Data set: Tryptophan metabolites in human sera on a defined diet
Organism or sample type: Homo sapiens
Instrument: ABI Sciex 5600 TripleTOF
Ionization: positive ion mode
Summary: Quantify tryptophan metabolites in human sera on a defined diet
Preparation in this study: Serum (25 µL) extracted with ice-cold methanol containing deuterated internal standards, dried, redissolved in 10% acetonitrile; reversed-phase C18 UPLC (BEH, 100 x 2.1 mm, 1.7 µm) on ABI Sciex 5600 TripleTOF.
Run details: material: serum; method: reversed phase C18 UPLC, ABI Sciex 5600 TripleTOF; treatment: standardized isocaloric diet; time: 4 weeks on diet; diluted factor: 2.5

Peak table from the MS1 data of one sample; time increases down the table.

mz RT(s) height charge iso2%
172.150 653 1.4e2 - -
195.159 653 1.3e2 - -
85.948 653 1.3e2 - -
144.012 653 1.1e2 - -
305.195 656 3.3e2 - -
267.188 656 3.2e2 - -
265.172 656 2.4e2 - -
336.169 656 1.7e2 - -
235.192 656 1.4e2 - -
187.078 656 1.2e2 - -
225.127 656 1.1e2 - -
367.342 660 3.6e2 - -
249.138 660 2.2e2 - -
382.272 660 2.0e2 - -
368.344 660 1.7e2 - -
371.280 660 1.3e2 - -
157.100 660 1.2e2 - -
56.968 660 1.0e2 - -
147.128 660 8.2e1 - -
455.282 662 8.3e2 - -
415.283 662 7.5e2 - -
397.271 662 4.3e2 - -
227.154 662 4.0e2 - -
315.214 662 2.6e2 - -
145.968 662 1.4e2 - -
266.206 662 1.2e2 - -
126.066 662 9.0e1 - -
228.222 665 6.9e2 - -
320.282 665 5.5e2 - -
153.142 665 3.9e2 - -
404.287 665 2.7e2 - -
135.130 665 2.4e2 - -
293.205 665 2.2e2 - -
330.303 665 2.1e2 - -
441.301 665 1.9e2 - -
314.183 665 1.9e2 - -
67.033 665 1.2e2 - -
179.125 665 8.7e1 - -
151.126 665 7.9e1 - -
324.217 667 5.8e2 - -
